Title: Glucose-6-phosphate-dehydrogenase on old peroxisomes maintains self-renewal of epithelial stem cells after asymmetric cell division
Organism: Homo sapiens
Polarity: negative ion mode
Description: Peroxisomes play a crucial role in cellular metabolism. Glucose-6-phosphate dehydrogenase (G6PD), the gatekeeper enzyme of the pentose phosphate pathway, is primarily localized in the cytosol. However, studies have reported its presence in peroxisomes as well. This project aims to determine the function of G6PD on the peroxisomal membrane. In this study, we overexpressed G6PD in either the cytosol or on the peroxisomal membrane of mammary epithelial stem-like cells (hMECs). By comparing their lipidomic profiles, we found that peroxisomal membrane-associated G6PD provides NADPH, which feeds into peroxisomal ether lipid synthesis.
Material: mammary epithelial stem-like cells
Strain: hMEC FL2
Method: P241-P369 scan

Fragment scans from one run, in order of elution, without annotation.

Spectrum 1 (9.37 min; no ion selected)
strong (>30%): 807.400 833.800 834.800
medium (5-30%): 752.900 808.500 814.800 835.700 857.400 857.900 858.700 876.500 883.500 888.700 891.600 917.600 918.800 933.300 934.300 943.400 944.700

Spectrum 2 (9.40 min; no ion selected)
strong (>30%): 807.300 807.900 808.500 814.600 833.100 833.700 834.400 835.000 835.900 857.700 865.800 883.500 884.000 884.800 901.600 902.000 918.500 934.400
medium (5-30%): 909.600 913.700

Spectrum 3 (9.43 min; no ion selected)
strong (>30%): 833.500
medium (5-30%): 753.700 754.400 807.100 815.600 834.900 853.300 857.100 857.800 860.300 883.500 884.500 891.300 892.500 897.100 901.700 909.500 911.600 919.300 926.200

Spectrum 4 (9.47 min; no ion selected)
strong (>30%): 807.500 833.400 834.600
medium (5-30%): 808.600 814.600 830.500 835.200 836.100 841.500 883.600 884.600 885.600 889.700 902.300 907.500 909.400 910.700 911.600 915.600 918.500

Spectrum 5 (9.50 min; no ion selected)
strong (>30%): 807.800 833.600 834.200 835.000 859.600 883.400 884.000 888.200 901.300 916.600
medium (5-30%): 808.900 821.600 823.200 857.300 885.100 885.800 911.300 915.500 917.200 934.400

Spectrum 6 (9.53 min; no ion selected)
strong (>30%): 797.800 807.600 808.300 815.200 833.200 833.800 834.600 857.900 860.300 876.300 883.100 883.700 884.200 884.700 886.300 901.100 903.300 909.700 918.300 925.000

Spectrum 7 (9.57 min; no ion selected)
strong (>30%): 753.700 808.500 822.900 828.300 833.900 834.300 834.800 836.000 858.700 859.800 860.800 883.400 885.000 886.100 902.500 909.400 910.500 917.600 918.100 928.400

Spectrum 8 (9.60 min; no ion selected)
strong (>30%): 807.700 831.000 834.600 857.500 859.400 871.500 878.800 883.800 884.700 885.500 886.100 886.600 888.600 889.100 901.500 905.700 909.900 917.400 927.200 928.400

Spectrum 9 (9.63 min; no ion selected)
strong (>30%): 754.700 773.000 793.500 797.400 814.700 816.300 824.700 833.800 834.800 859.200 859.800 861.600 864.000 883.800 884.500 895.700 898.400 918.700 932.300 941.200

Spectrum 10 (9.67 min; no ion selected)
strong (>30%): 781.600 807.600 809.900 828.000 828.700 833.000 833.700 835.400 858.800 859.800 861.700 862.900 883.500 884.700 886.000 888.400 891.600 904.100 928.400 929.300

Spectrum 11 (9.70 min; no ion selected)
strong (>30%): 770.300 827.900 833.200 833.800 834.900 836.700 856.600 857.400 859.300 860.600 861.400 862.100 878.000 883.600 884.200 884.800 885.400 901.800 943.200 945.400

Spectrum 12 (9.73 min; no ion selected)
strong (>30%): 787.000 808.600 828.700 829.300 831.800 833.300 833.800 859.200 859.900 860.600 861.800 883.900 888.600 929.400
medium (5-30%): 761.100 866.100 872.400 883.100 901.400 946.900

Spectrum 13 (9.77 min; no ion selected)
strong (>30%): 828.600 829.400 829.800 833.700 882.900 884.700 896.700 915.400
medium (5-30%): 795.000 821.900 827.500 830.700 831.700 849.400 859.300 883.500 888.400 897.900 918.900 927.400

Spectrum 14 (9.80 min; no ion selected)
strong (>30%): 828.700 829.700
medium (5-30%): 807.800 826.900 827.600 830.400 830.800 833.100 833.500 834.800 857.900 859.800 860.400 861.700 883.600 887.200 896.600 897.300 902.700 944.100

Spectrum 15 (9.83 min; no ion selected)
strong (>30%): 828.800 829.800
medium (5-30%): 830.600 833.700 883.900 896.500
weak (<5%): 807.300 821.800 824.400 826.900 831.900 833.000 834.800 859.100 860.200 883.200 884.900 886.600 897.800 909.300

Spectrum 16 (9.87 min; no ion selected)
strong (>30%): 828.700 829.700
medium (5-30%): 830.700 896.700
weak (<5%): 859.500 897.700 912.900

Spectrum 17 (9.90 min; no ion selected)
strong (>30%): 828.600 829.500
medium (5-30%): 830.400 896.700

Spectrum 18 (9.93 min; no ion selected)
strong (>30%): 828.800 829.600
medium (5-30%): 830.700 896.900
weak (<5%): 753.600 754.800 832.000 896.300

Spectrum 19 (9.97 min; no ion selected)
strong (>30%): 828.700
medium (5-30%): 753.600 754.600 827.400 829.700 830.800 831.900 859.400 896.800
weak (<5%): 755.400 859.800 862.200 884.800 886.100 886.900 895.700 897.800 915.000 926.600 939.800

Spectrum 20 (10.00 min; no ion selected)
strong (>30%): 753.400 828.700 829.600
medium (5-30%): 754.400 754.800 755.900 793.500 811.800 821.800 827.200 830.800 831.900 833.400 834.200 847.300 859.800 885.700 895.400 896.600 897.600

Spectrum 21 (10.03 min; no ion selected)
strong (>30%): 753.600 828.400 829.600
medium (5-30%): 752.400 754.600 755.300 755.900 821.700 822.600 827.500 831.000 831.900 833.700 834.900 859.200 859.800 860.900 896.700 897.400 904.100

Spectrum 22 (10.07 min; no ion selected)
strong (>30%): 753.600 828.800
medium (5-30%): 754.500 755.600 821.300 821.800 829.700 885.800
weak (<5%): 790.800 811.600 822.300 823.400 830.800 833.400 844.300 851.600 890.200 896.800 912.500 933.700

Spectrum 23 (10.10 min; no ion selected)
strong (>30%): 753.700
medium (5-30%): 752.500 754.700 755.800 828.800 829.600
weak (<5%): 775.900 821.300 830.600 885.900

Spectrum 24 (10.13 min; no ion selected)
strong (>30%): 753.800 828.800
medium (5-30%): 752.400 754.700 755.500 829.500 829.900
weak (<5%): 808.500 821.600 830.600

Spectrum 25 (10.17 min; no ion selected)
strong (>30%): 753.500
medium (5-30%): 754.900 755.500 821.700 828.300 828.800 829.800 830.700
weak (<5%): 751.800 756.700 808.600 822.700 827.400 838.300 838.800 843.100 860.700 885.900 886.500 897.200

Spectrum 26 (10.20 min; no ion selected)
strong (>30%): 753.700
medium (5-30%): 754.600 755.700 809.000 821.400 828.700 829.800
weak (<5%): 752.500 756.600 823.200 824.600 825.700 826.600 827.700 830.600 838.700 840.500 848.600 885.800 944.300

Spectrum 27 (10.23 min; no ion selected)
strong (>30%): 753.700 754.800
medium (5-30%): 752.600 754.300 755.400 755.800 808.900 821.700 824.500 825.100 828.100 828.600 829.500 830.900 836.300 838.900 840.100 854.400 857.300 859.800

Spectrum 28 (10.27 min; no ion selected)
strong (>30%): 753.700 754.800 808.700
medium (5-30%): 752.500 798.900 803.500 809.300 825.000 828.300 828.800 829.400 836.800 844.000 854.000 854.700 856.900 878.200 884.600 896.400 944.700

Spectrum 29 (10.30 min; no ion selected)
strong (>30%): 753.600 754.800
medium (5-30%): 752.700 755.700 798.200 808.200 809.700 810.300 824.000 828.200 828.900 830.600 836.800 837.200 838.700 855.600 885.200 909.800 914.900 915.700

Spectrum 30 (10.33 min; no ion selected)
strong (>30%): 753.700
medium (5-30%): 752.500 754.700 767.700 798.300 800.300 808.500 810.000 812.700 821.500 828.500 829.100 829.700 830.500 837.200 859.900 865.700 885.500 886.400 890.500

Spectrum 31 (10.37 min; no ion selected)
strong (>30%): 753.800
medium (5-30%): 752.400 754.500 775.300 798.300 808.300 809.200 809.700 810.400 817.900 821.300 824.400 828.800 830.300 844.000 859.800 860.500 876.000 880.300 909.000

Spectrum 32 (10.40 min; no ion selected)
strong (>30%): 753.600
medium (5-30%): 752.500 754.800 756.000 763.600 791.700 799.300 803.600 808.600 821.300 827.800 828.400 829.000 829.700 860.800 867.100 876.200 877.000 905.500 924.200

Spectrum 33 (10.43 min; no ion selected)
strong (>30%): 753.800 754.800
medium (5-30%): 752.600 755.400 799.400 800.700 808.300 822.400 828.000 828.800 829.600 834.800 835.600 836.300 860.900 877.900 885.000 894.900 903.500 911.900

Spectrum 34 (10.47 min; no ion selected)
strong (>30%): 753.800 754.700 835.700 837.600 885.900
medium (5-30%): 755.300 797.200 800.500 808.300 808.700 821.300 828.400 828.900 836.900 843.300 869.500 876.800 877.600 894.200 939.500

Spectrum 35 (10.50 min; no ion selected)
strong (>30%): 753.300 753.800 809.500 828.700 835.600 836.600 837.500 885.200
medium (5-30%): 752.600 754.600 755.900 775.400 798.500 808.400 811.400 829.500 860.300 885.800 897.600 903.500

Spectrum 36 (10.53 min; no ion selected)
strong (>30%): 753.700 754.700 828.400 834.900 835.700 836.600 837.400 861.600 885.600
medium (5-30%): 752.300 808.400 809.300 814.100 829.000 833.600 862.100 862.800 888.000 903.300 904.900

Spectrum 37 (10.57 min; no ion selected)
strong (>30%): 753.600 828.600 835.300 835.800 836.900 861.300 861.800 862.700
medium (5-30%): 753.000 754.700 807.900 809.800 838.200 843.500 860.300 886.500 889.500 904.300 921.000 929.900

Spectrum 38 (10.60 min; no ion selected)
strong (>30%): 753.500 835.600 836.700 861.700 862.600 863.500
medium (5-30%): 753.000 755.000 797.700 828.600 837.500 838.700 859.700 885.700 886.900 887.900 890.400 903.900 904.600 945.600

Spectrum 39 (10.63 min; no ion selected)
strong (>30%): 753.900 828.800 835.700 836.700 861.200 861.800 862.600
medium (5-30%): 752.900 754.500 791.300 810.300 833.600 837.700 863.400 885.300 886.000 887.200 890.100 915.200 929.900

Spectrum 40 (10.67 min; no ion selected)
strong (>30%): 753.900 836.700 861.900 862.500
medium (5-30%): 754.700 762.700 807.900 828.800 829.700 837.800 863.800 864.600 885.500 886.600 887.500 903.800 904.400 912.200 921.200 932.700

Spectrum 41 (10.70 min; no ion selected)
strong (>30%): 835.400 836.300 861.600 862.700 863.600 885.700 886.600
medium (5-30%): 753.500 814.600 828.600 836.800 837.800 842.300 864.400 881.000 903.600 911.800 913.000 929.400 931.900

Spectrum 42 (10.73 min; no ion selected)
strong (>30%): 753.600 835.600 861.100 861.700 862.600 885.900 886.800
medium (5-30%): 752.700 830.000 835.000 836.900 837.400 863.500 864.000 887.900 903.600 911.700 929.700 930.700 945.700

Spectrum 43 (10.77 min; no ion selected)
strong (>30%): 861.700 862.300 862.800 885.500
medium (5-30%): 750.300 753.200 753.700 754.700 755.600 828.400 835.000 835.900 836.700 863.500 886.800 887.500 888.800 912.000 929.400 931.100

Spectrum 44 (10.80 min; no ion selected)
strong (>30%): 861.400 861.800 862.700 885.700
medium (5-30%): 752.700 753.700 754.600 828.800 835.900 837.700 839.800 863.700 864.200 884.900 887.000 887.600 912.000 912.700 919.500 946.900

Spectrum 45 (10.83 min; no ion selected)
strong (>30%): 835.500 861.700 862.700 885.700
medium (5-30%): 752.600 753.400 754.200 828.800 830.500 836.800 837.400 860.900 864.100 882.100 886.400 886.900 887.300 887.800 888.300 931.800

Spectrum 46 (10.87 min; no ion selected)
strong (>30%): 752.700 753.300 753.800 754.900 783.200 835.500 837.300 860.800 861.700 862.700 863.500 885.700 887.600 888.900 930.000
medium (5-30%): 754.300 828.100 836.600 864.000 945.700

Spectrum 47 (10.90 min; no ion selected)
strong (>30%): 753.100 755.700 835.400 837.400 861.700 862.900 863.800 885.500 886.900 887.500 913.000
medium (5-30%): 753.900 774.500 775.400 829.200 836.300 860.400 886.000 886.400 912.100

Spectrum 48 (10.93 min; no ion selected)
strong (>30%): 752.800 753.900 754.400 780.400 818.200 828.200 835.700 836.500 837.700 850.500 861.500 862.400 863.500 867.000 885.600 886.300 887.500 888.100 888.600 911.500

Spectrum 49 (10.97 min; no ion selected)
strong (>30%): 753.200 754.600 759.600 765.500 781.800 823.800 828.900 835.400 835.900 836.600 846.400 851.600 860.300 861.500 862.600 885.600 886.400 887.900 889.900 911.700

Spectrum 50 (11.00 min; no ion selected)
strong (>30%): 752.800 753.400 754.400 783.800 809.600 828.800 829.400 829.900 834.800 836.000 836.600 861.500 862.500 863.000 863.700 886.000 887.200 887.900 889.000 889.900

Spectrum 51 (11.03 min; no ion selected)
strong (>30%): 752.500 753.700 754.800 755.500 810.200 822.500 828.200 829.000 829.400 861.300 861.900 862.500 863.300 871.200 885.500 886.000 886.800 887.600 888.600 890.000
